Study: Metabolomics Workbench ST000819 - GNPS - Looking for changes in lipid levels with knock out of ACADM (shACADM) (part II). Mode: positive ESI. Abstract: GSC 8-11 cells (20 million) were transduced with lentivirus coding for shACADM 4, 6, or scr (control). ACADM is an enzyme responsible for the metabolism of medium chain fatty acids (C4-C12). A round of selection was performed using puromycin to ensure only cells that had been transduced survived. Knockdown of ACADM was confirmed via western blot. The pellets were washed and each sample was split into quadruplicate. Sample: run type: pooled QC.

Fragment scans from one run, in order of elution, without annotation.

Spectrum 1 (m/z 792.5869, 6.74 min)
(184.0726;11)
(651.5306;26)
(733.5226;1)
(788.6078;1)
(792.5806;100)

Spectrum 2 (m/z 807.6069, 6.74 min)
(184.0726;28)
(786.5950;100)
(787.5975;88)
(807.5978;14)

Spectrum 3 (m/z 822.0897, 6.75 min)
(184.0728;51)
(185.0741;9)
(627.5273;5)
(649.5126;11)
(650.4908;5)
(650.5232;6)
(773.4935;4)
(773.5203;8)
(774.4968;7)
(774.5294;3)
(808.5939;5)
(810.5980;100)
(811.6016;72)
(822.0783;27)

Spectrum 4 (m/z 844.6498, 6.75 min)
(184.0725;11)
(786.5959;100)
(844.6437;22)

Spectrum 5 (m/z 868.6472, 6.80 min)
(184.0720;10)
(810.5953;100)
(850.6619;3)
(868.6501;32)

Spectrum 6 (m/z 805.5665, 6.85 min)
(184.0727;13)
(185.0766;3)
(186.0769;1)
(502.3251;5)
(506.3606;5)
(603.5323;2)
(622.5415;1)
(663.4357;3)
(718.5692;3)
(746.5181;4)
(747.6035;3)
(765.4765;1)
(786.5977;3)
(805.5708;100)

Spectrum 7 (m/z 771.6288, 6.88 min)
(184.0729;31)
(628.5344;3)
(629.5358;3)
(630.5420;15)
(753.6253;2)
(771.6267;100)

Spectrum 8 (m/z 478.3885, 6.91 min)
(88.1139;98)
(281.0550;5)
(337.2786;4)
(371.0988;9)
(428.3679;6)
(461.4396;5)
(478.3888;100)

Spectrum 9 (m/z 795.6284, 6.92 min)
(184.0735;42)
(185.0759;6)
(653.5478;7)
(654.5515;100)

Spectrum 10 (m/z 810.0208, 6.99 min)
(124.9998;3)
(184.0726;100)
(626.5267;5)
(652.5272;6)
(750.5124;5)
(775.5182;7)
(781.5770;6)
(781.6125;4)
(784.5842;26)
(785.5745;4)
(786.6041;4)
(807.6167;4)

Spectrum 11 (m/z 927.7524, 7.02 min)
(184.0712;9)
(785.5676;3)
(796.5914;4)
(796.6190;6)
(812.6100;100)
(840.6387;6)
(874.6917;11)

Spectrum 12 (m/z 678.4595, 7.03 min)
(493.2489;3)
(537.5233;18)
(549.3147;7)
(605.3749;13)
(661.4328;100)
(678.4661;8)

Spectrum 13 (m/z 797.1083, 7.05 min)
(124.9997;3)
(184.0731;100)
(185.0764;6)
(759.6279;3)
(762.5914;4)
(763.5954;9)
(764.5990;5)
(781.6277;4)
(797.0990;7)

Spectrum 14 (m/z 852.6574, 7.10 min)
(184.0723;15)
(765.6149;4)
(794.6013;100)

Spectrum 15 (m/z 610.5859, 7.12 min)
(59.0636;15)
(311.2550;2)
(312.2570;3)
(338.2765;2)
(339.2742;1)
(369.3501;2)
(534.5190;1)
(534.5339;1)
(575.4920;33)
(593.4979;3)
(593.5248;1)
(610.5856;100)

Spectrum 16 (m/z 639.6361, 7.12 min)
(88.1144;28)
(264.2666;10)
(282.2787;2)
(336.1758;2)
(510.1972;4)
(534.4860;3)
(534.5214;20)
(552.5348;10)
(552.5542;3)
(566.2638;7)
(622.3091;16)
(622.3433;5)
(622.4055;2)
(639.6368;100)

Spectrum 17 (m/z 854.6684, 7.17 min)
(184.0732;12)
(796.6188;100)
(854.6693;32)

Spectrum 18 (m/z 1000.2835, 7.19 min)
(355.0693;7)
(356.0684;4)
(357.0685;6)
(371.1042;11)
(372.1003;5)
(373.1010;5)
(429.0854;7)
(430.0905;4)
(431.0823;6)
(445.1157;7)
(447.1173;5)
(505.1007;3)
(965.2441;13)
(1000.2852;100)

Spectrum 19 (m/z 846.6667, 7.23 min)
(184.0731;16)
(788.6111;100)

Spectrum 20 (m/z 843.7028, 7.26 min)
(184.0727;18)
(785.6474;100)

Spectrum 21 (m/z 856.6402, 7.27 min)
(184.0727;11)
(219.1738;1)
(220.1761;1)
(786.5257;1)
(798.6319;17)
(856.6386;100)

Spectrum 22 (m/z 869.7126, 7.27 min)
(184.0726;15)
(811.6633;100)
(869.7079;25)

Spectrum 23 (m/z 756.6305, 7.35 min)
(236.2362;13)
(264.2691;8)
(558.5573;11)
(576.5704;44)
(594.5794;7)
(615.5622;11)
(738.6180;100)
(756.6259;95)

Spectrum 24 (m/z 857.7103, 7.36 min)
(184.0726;15)
(799.6603;100)
(857.7119;26)

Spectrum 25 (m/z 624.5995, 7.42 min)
(59.0642;10)
(327.2514;4)
(338.2735;1)
(379.2809;2)
(435.3482;1)
(463.3796;2)
(491.4026;2)
(547.4725;2)
(548.5455;1)
(589.5085;16)
(606.5771;1)
(607.5043;2)
(607.5924;1)
(624.5981;100)

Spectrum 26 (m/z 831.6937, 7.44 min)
(184.0730;35)
(772.6127;4)
(773.6351;100)

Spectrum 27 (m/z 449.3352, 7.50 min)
(59.0636;52)
(162.9474;7)
(222.0162;5)
(262.2513;6)
(410.3021;11)
(419.3108;75)
(419.8186;5)
(449.3353;100)

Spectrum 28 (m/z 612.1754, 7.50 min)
(312.2575;7)
(313.2725;16)
(314.2760;24)
(315.2784;13)
(337.2738;10)
(338.2751;20)
(339.2794;21)
(341.2997;7)
(355.0740;13)
(356.0696;7)
(357.0712;13)
(576.5067;17)
(577.5050;100)
(612.1796;98)

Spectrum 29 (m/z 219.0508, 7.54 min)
(54.9899;8)
(98.9769;100)
(99.9794;7)
(119.0848;4)
(121.0997;5)
(133.1064;7)
(156.0762;6)
(158.9973;24)
(159.0332;38)
(161.1301;9)
(184.1008;3)
(203.1429;21)

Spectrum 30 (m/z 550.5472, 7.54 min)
(57.0718;1)
(123.1158;2)
(266.2862;25)
(284.2968;4)
(284.3036;1)
(515.5150;2)
(532.5224;6)
(532.5411;13)
(533.4813;3)
(533.5186;16)
(550.5549;100)

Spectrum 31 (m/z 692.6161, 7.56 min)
(100.1140;16)
(184.0664;3)
(319.1944;14)
(319.2153;3)
(320.1995;7)
(369.3477;9)
(376.2133;5)
(577.5068;18)
(581.2336;4)
(632.4556;14)
(632.4798;7)
(657.6373;10)
(692.6146;100)

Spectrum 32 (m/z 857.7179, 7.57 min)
(184.0727;12)
(799.6624;100)

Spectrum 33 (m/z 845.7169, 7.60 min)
(184.0734;16)
(787.6638;100)
(845.7164;19)

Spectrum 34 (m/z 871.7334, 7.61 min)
(184.0734;14)
(813.6793;100)
(871.7322;18)

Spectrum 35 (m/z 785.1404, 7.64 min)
(184.0721;100)
(185.0746;7)
(642.5824;9)

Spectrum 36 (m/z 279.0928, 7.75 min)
(98.9765;42)
(121.0289;2)
(149.0226;63)
(158.9963;31)
(159.0319;24)
(173.0531;4)
(177.0415;2)
(201.0461;37)
(205.0832;7)
(219.0185;3)
(219.0527;12)
(219.0919;7)
(279.0905;100)

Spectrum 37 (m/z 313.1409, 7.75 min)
(57.0763;4)
(65.0468;4)
(91.0553;79)
(149.0225;100)
(179.1153;4)
(205.0876;58)
(239.0768;3)
(278.2257;5)
(295.2117;5)
(296.1672;11)
(296.1986;12)
(296.2258;20)
(296.2559;4)
(313.1438;62)

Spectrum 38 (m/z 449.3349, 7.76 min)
(59.0646;41)
(419.3361;7)
(449.3351;100)

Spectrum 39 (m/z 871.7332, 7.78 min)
(184.0731;15)
(813.6802;100)
(871.7326;18)

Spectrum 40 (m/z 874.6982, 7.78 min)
(184.0725;27)
(815.5886;12)
(815.6862;8)
(816.6952;100)

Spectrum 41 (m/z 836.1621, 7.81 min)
(146.9826;3)
(652.5970;63)
(653.5955;13)
(776.5818;100)
(777.5955;15)
(777.6276;5)
(836.1577;17)

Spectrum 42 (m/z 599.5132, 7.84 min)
(59.0636;20)
(59.0890;1)
(209.0724;1)
(231.1002;4)
(313.2765;2)
(564.4916;7)
(564.5235;1)
(581.5672;1)
(582.5359;3)
(599.5091;100)

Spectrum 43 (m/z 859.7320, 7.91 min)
(184.0729;16)
(801.6819;100)
(859.7295;27)

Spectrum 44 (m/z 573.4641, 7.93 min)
(59.0621;16)
(109.1019;1)
(555.5475;2)
(556.5219;3)
(573.4725;100)

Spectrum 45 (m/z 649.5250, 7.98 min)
(59.0642;7)
(123.1158;1)
(262.2497;3)
(263.2545;4)
(264.2690;2)
(329.3031;2)
(562.3884;10)
(562.4054;5)
(562.4238;1)
(613.5984;5)
(631.6153;14)
(632.5771;2)
(643.5175;6)
(649.5239;100)

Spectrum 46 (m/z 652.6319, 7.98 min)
(59.0630;12)
(263.2344;3)
(337.2742;3)
(353.2632;2)
(355.2826;41)
(379.2834;26)
(407.3122;8)
(435.3492;11)
(519.4335;8)
(547.4688;11)
(575.5025;14)
(617.5414;22)
(634.6113;3)
(652.6235;100)

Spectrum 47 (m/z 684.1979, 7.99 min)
(147.0644;1)
(207.0317;2)
(221.0832;4)
(266.9969;2)
(281.0491;3)
(295.1018;1)
(341.0170;15)
(355.0685;12)
(400.9819;2)
(429.0865;27)
(489.0531;1)
(684.1984;100)

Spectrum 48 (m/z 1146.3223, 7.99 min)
(221.0790;1)
(266.9966;1)
(281.0498;3)
(297.0812;1)
(341.0193;3)
(355.0676;11)
(371.0985;11)
(429.0837;9)
(445.1183;9)
(503.1016;4)
(519.1360;2)
(1095.2271;1)
(1111.2854;11)
(1146.3182;100)

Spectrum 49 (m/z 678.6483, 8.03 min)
(59.0637;10)
(263.2385;1)
(379.2824;9)
(381.2984;9)
(383.3139;1)
(489.3815;1)
(489.3994;1)
(517.4281;1)
(580.5277;1)
(601.5145;5)
(602.5826;4)
(620.5837;1)
(661.5390;3)
(678.6450;100)

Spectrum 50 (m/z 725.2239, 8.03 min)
(59.0635;5)
(327.2210;3)
(335.1216;4)
(357.2080;5)
(643.5214;100)
(665.5025;8)
(725.2258;35)

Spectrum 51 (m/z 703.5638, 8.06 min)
(59.0643;2)
(125.1085;1)
(184.0719;11)
(299.2016;1)
(317.2065;2)
(335.2174;6)
(369.3541;14)
(370.3632;1)
(379.2654;1)
(602.5825;3)
(643.5095;1)
(685.5414;4)
(703.5688;100)

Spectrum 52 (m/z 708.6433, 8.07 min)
(88.0775;17)
(88.1139;100)
(89.1171;7)
(101.1068;11)
(369.3459;18)
(593.5356;11)
(603.5768;26)
(607.3997;9)
(621.6094;16)
(643.5427;7)
(663.4510;7)
(691.4826;19)
(691.5801;7)
(691.6403;5)

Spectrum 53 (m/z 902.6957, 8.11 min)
(184.0729;10)
(613.4820;1)
(815.6967;32)
(842.6162;1)
(843.6064;3)
(844.6733;3)
(867.6985;3)
(902.6943;100)

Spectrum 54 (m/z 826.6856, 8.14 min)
(184.0720;23)
(654.6122;10)
(778.6065;21)
(809.6285;3)
(815.6956;100)

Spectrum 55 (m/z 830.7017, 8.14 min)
(184.0727;8)
(185.0757;1)
(264.2689;2)
(265.2639;1)
(632.6249;5)
(649.6216;2)
(650.6348;15)
(668.6500;33)
(772.5677;1)
(795.6367;5)
(812.6852;22)
(821.6879;2)
(822.7001;2)
(830.6969;100)

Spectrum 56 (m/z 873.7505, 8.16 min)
(184.0729;13)
(815.6965;100)
(873.7474;24)

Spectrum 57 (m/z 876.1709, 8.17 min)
(184.0735;15)
(185.0749;8)
(692.6000;5)
(778.6050;9)
(779.6129;4)
(816.5906;37)
(816.6906;8)
(817.5979;19)
(817.7056;100)
(837.6609;13)
(837.6929;10)
(838.6829;13)
(846.1570;27)
(876.1713;88)

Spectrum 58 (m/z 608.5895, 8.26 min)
(236.2369;30)
(250.2518;5)
(254.2462;4)
(534.5189;7)
(572.5699;8)
(590.5811;100)
(591.5847;4)
(608.5961;38)

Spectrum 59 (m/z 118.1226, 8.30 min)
(58.0677;16)
(72.0842;20)
(74.0637;4)
(86.0982;100)
(100.1142;6)
(101.1219;10)
(118.1245;96)

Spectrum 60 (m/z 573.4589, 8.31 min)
(59.0631;14)
(314.2717;1)
(314.2842;1)
(430.3793;8)
(538.5262;2)
(556.3030;3)
(556.5207;4)
(556.5427;1)
(573.4648;100)

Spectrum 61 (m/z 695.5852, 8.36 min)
(59.0642;5)
(580.5358;100)
(604.5963;8)
(635.4961;3)

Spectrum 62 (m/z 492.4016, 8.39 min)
(88.1127;3)
(102.1288;100)
(251.0446;9)
(307.1045;10)
(363.1707;33)
(391.2827;6)
(411.0938;5)
(419.2303;20)
(462.4618;4)
(475.2980;22)
(492.4034;59)

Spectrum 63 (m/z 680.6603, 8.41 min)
(59.0645;18)
(369.3496;3)
(381.2993;9)
(383.3134;8)
(407.3137;2)
(463.3741;4)
(519.4417;3)
(547.4686;2)
(551.3257;2)
(575.5013;3)
(604.6018;5)
(607.3895;3)
(663.4487;10)
(680.6603;100)

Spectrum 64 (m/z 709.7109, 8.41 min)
(88.1137;29)
(264.2662;3)
(586.5876;1)
(604.5971;19)
(622.6113;8)
(709.7131;100)

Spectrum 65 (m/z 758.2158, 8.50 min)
(147.0638;1)
(184.0718;1)
(207.0310;1)
(221.0833;3)
(281.0500;14)
(295.1032;1)
(326.9636;1)
(341.0169;6)
(355.0681;5)
(369.1228;1)
(415.0355;5)
(429.0839;8)
(503.1050;12)
(758.2165;100)

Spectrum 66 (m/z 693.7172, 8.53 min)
(88.1138;27)
(262.2533;8)
(280.2586;2)
(337.2667;2)
(396.3580;2)
(606.6096;10)
(612.6061;3)
(625.6269;2)
(630.6148;33)
(631.6185;2)
(648.6290;14)
(658.5767;8)
(676.6122;3)
(693.7164;100)

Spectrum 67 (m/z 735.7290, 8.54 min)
(59.0648;1)
(88.1140;25)
(262.2514;3)
(278.2857;1)
(600.5937;1)
(612.5926;1)
(618.6129;2)
(630.6094;21)
(648.6265;10)
(718.5434;1)
(735.7287;100)

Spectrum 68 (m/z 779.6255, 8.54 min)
(59.0630;4)
(118.1250;3)
(132.1379;47)
(221.0454;3)
(580.5448;1)
(726.6045;3)
(744.6194;16)
(762.6288;5)
(762.6619;1)
(779.6329;100)

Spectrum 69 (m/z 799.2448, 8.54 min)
(59.0625;6)
(149.0194;2)
(261.2225;1)
(391.2831;1)
(392.2958;1)
(497.4260;3)
(521.4565;3)
(545.4554;2)
(571.4660;2)
(781.6514;2)
(781.6849;1)
(799.2401;100)

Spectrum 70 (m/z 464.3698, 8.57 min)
(74.0989;62)
(88.1186;2)
(149.0182;3)
(165.0865;4)
(341.0141;5)
(343.0161;9)
(405.3647;2)
(429.3693;7)
(431.0791;3)
(431.0937;2)
(447.1080;13)
(447.3355;4)
(464.3676;100)

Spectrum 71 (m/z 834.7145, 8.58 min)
(261.2211;6)
(517.4177;7)
(521.4527;27)
(543.4425;6)
(545.4531;6)
(571.4647;6)
(573.4839;5)
(599.5037;11)
(781.6690;9)
(799.6742;100)
(834.7039;70)

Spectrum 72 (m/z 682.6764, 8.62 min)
(59.0638;8)
(264.2688;10)
(265.2701;9)
(282.2793;6)
(369.3448;6)
(601.6119;6)
(618.6235;8)
(619.6176;64)
(637.6335;26)
(647.5878;6)
(665.4459;13)
(665.4727;7)
(665.5928;8)
(682.6729;100)

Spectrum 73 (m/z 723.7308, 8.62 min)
(88.1135;37)
(147.1157;1)
(264.2673;4)
(301.2122;2)
(319.2267;2)
(369.3499;24)
(370.3531;36)
(600.6089;2)
(618.6148;25)
(636.6229;11)
(670.5567;2)
(688.5721;4)
(706.5775;2)
(723.7289;100)

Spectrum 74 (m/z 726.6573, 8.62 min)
(59.0638;7)
(88.1135;100)
(369.3528;14)
(370.3563;12)
(371.3581;10)
(467.4064;10)
(495.4332;6)
(619.6147;4)
(664.6113;4)
(668.6238;9)
(685.4237;4)
(691.5809;7)
(708.5040;4)
(724.3160;4)

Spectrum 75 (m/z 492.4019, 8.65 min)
(88.1173;3)
(102.1294;100)
(149.0239;4)
(251.0424;6)
(269.1504;3)
(307.1057;13)
(363.1754;13)
(411.0838;4)
(419.2355;12)
(475.2917;40)
(492.3975;66)

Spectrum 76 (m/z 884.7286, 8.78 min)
(523.4643;4)
(547.4693;20)
(549.4830;24)
(569.4523;4)
(573.4798;8)
(575.4998;4)
(587.4591;14)
(593.4503;4)
(599.5022;7)
(613.4786;6)
(621.4851;6)
(849.6912;72)
(867.7003;23)
(884.7252;100)

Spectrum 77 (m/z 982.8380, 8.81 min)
(88.1134;10)
(601.5117;1)
(603.5286;1)
(605.5428;1)
(665.5001;1)
(929.7333;1)
(929.7615;1)
(947.7627;2)
(965.7274;1)
(982.8318;100)

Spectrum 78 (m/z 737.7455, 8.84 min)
(88.1137;50)
(264.2675;7)
(614.6213;4)
(632.6304;42)
(650.6402;17)
(737.7435;100)

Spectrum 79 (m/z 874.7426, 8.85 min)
(557.4543;4)
(559.4647;4)
(561.4829;8)
(563.4997;4)
(597.4863;11)
(599.5056;6)
(770.5928;3)
(787.5987;4)
(839.7073;100)
(874.7371;72)

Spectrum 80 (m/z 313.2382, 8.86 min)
(57.0712;5)
(59.0656;6)
(65.0432;4)
(91.0559;78)
(149.0236;100)
(205.0863;27)
(212.1023;6)
(239.0714;5)
(277.2226;6)
(278.2115;8)
(295.2247;11)
(296.1522;8)
(296.1889;11)
(296.2303;28)

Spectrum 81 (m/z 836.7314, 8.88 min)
(261.2199;7)
(523.4667;38)
(545.4512;26)
(573.4830;20)
(783.6812;13)
(801.6902;100)
(836.7249;59)

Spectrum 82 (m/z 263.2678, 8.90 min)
(83.0001;4)
(86.0978;19)
(101.0102;6)
(132.1383;100)
(143.0199;5)
(143.0537;8)
(203.0763;5)
(203.1114;5)
(263.2704;31)

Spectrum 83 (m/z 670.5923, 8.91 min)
(147.1165;4)
(161.1317;4)
(301.2154;9)
(302.2176;8)
(368.3389;5)
(369.3511;73)
(370.3549;100)
(397.3297;4)
(635.5941;11)

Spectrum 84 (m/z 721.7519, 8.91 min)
(59.0639;19)
(88.1135;37)
(369.3526;11)
(370.3533;14)
(397.2718;2)
(451.2223;3)
(580.5383;3)
(616.6290;3)
(634.6442;14)
(686.6113;4)
(704.5538;2)
(704.5853;2)
(704.6780;2)
(721.7510;100)

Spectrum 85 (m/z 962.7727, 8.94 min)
(599.4974;9)
(601.5150;18)
(623.4988;4)
(625.5158;11)
(645.4860;3)
(647.4969;3)
(927.7389;63)
(962.7650;100)

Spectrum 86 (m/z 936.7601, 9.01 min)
(309.2213;5)
(573.4847;4)
(575.5006;75)
(599.5004;13)
(601.5151;9)
(619.4671;4)
(621.4843;9)
(645.4855;7)
(901.7224;78)
(919.7310;3)
(936.7529;100)

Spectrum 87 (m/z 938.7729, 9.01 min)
(311.2365;4)
(575.5006;14)
(576.5024;6)
(577.5075;6)
(601.5165;20)
(621.4827;7)
(623.5001;10)
(647.4998;10)
(903.7369;100)
(938.7706;56)

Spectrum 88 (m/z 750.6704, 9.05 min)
(59.0643;1)
(88.1136;18)
(365.3184;3)
(369.3524;2)
(371.3532;1)
(432.3496;1)
(451.3731;1)
(452.3795;1)
(709.3848;1)
(715.5699;1)
(733.6270;1)
(733.6860;1)
(748.2682;1)
(750.6619;100)

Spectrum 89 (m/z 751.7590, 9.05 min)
(59.0630;3)
(88.1135;32)
(264.2676;2)
(628.6349;2)
(646.6472;18)
(664.6546;5)
(664.6848;1)
(751.7604;100)

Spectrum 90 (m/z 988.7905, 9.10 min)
(623.5001;6)
(625.5130;7)
(627.5303;9)
(649.5110;2)
(649.5294;2)
(651.5297;12)
(653.5278;2)
(671.5038;3)
(901.7297;2)
(953.7497;56)
(988.7869;100)

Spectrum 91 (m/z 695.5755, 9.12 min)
(147.1167;1)
(243.2117;1)
(309.2379;6)
(327.2470;10)
(369.3494;28)
(580.5356;38)
(695.5818;100)
